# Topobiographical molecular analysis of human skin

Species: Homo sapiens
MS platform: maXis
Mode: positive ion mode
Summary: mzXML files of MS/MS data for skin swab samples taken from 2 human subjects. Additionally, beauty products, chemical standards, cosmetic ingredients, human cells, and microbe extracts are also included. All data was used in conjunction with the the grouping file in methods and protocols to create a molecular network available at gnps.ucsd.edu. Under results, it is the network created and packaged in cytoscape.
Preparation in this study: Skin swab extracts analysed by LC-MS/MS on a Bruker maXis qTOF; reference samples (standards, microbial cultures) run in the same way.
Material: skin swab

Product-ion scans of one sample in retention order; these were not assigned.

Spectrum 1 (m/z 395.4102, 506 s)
[
105.0682: 430
117.0682: 461
121.0958: 407
131.0855: 837
133.1026: 646
143.0825: 392
145.0987: 753
146.1031: 446
147.1161: 676
157.0996: 430
159.1172: 999
161.1323: 738
173.1337: 476
195.1174: 384
201.1626: 461
255.2086: 592
275.2705: 799
329.3236: 384
]

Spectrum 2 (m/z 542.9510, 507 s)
[
115.1116: 403
117.0901: 307
173.1536: 928
174.1546: 210
175.1329: 274
214.1545: 561
231.1950: 624
233.1734: 412
241.1989: 229
243.1778: 457
269.7191: 204
270.2205: 251
272.1968: 422
289.2346: 320
539.9147: 658
540.4116: 999
540.9122: 448
541.4160: 266
]

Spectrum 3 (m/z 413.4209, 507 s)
[
117.0705: 155
131.0839: 136
133.1008: 233
145.1013: 190
147.1133: 175
157.1031: 253
159.1157: 299
173.1328: 167
177.1264: 288
199.1488: 136
215.1824: 284
247.2369: 132
283.2408: 155
353.3263: 179
395.3672: 999
396.3665: 295
411.3045: 132
411.3606: 295
]

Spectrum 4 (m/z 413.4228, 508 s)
[
105.0692: 193
109.1039: 157
117.0704: 163
119.0827: 157
143.0867: 173
151.1102: 144
156.0899: 121
159.1166: 232
177.1242: 173
199.1422: 153
213.1640: 118
227.1742: 118
255.2133: 150
256.2219: 147
301.1435: 144
395.3665: 999
396.3701: 428
411.3610: 307
]

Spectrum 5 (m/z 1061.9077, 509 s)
[
115.0760: 56
115.1115: 165
117.0918: 116
173.1535: 999
174.1567: 86
175.1323: 102
231.1949: 607
232.1981: 96
233.1744: 118
249.2030: 77
289.2373: 376
290.2429: 118
291.2170: 110
347.2791: 206
348.2758: 69
349.2557: 69
405.3182: 121
465.3415: 53
]

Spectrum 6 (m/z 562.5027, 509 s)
[
115.1118: 222
173.1563: 615
231.1961: 197
247.0542: 202
251.1592: 207
309.7042: 363
337.1072: 227
542.3968: 363
550.8790: 464
551.3655: 283
553.9285: 545
554.4281: 277
559.3879: 999
559.8678: 595
559.8943: 737
560.3575: 439
560.8610: 424
560.8981: 212
]

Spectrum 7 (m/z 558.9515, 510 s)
[
115.1124: 296
148.9758: 136
173.1530: 465
231.1988: 301
247.0484: 160
280.1840: 179
309.2015: 204
309.6986: 145
365.1333: 141
481.3761: 141
550.3763: 999
550.8799: 649
551.3799: 228
551.8788: 237
553.9251: 305
554.4291: 237
555.3822: 141
555.8912: 233
]

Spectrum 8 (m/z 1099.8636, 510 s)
[
227.0648: 825
255.1523: 869
379.8741: 999
399.2936: 999
487.3048: 912
842.8392: 869
989.2155: 869
1096.7634: 955
]

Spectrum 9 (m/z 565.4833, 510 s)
[
117.0915: 172
270.2216: 97
287.1366: 104
298.7294: 107
356.7845: 107
539.9109: 200
540.4125: 168
543.4064: 125
553.9306: 193
554.4360: 254
554.9360: 165
561.8752: 122
562.3642: 294
562.4395: 895
562.8730: 132
562.9438: 999
563.4405: 573
563.9391: 154
]

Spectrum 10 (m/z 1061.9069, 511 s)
[
115.1113: 308
117.0907: 179
173.1534: 999
174.1569: 116
175.1324: 92
217.1757: 69
231.1952: 878
232.1981: 151
233.1718: 124
249.2089: 151
289.2380: 393
290.2405: 84
307.2473: 76
347.2778: 238
348.2833: 88
349.2629: 72
405.3194: 168
407.3051: 65
]

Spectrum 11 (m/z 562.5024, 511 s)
[
115.1103: 245
173.1526: 245
175.1369: 201
191.0236: 191
231.1947: 206
291.2263: 181
550.3775: 206
550.8757: 436
551.3887: 553
551.8784: 309
552.3801: 211
553.9290: 651
554.4225: 788
559.3924: 568
559.8959: 999
560.3721: 455
560.3885: 720
560.8694: 245
]

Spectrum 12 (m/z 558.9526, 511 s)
[
115.1123: 380
173.1530: 311
231.1928: 257
233.1775: 127
234.1752: 113
247.0488: 137
249.0605: 195
251.1603: 178
280.1806: 147
309.2063: 202
338.2242: 151
550.3805: 999
550.8748: 677
551.3792: 445
553.9283: 489
554.4243: 127
555.8942: 178
556.5201: 137
]
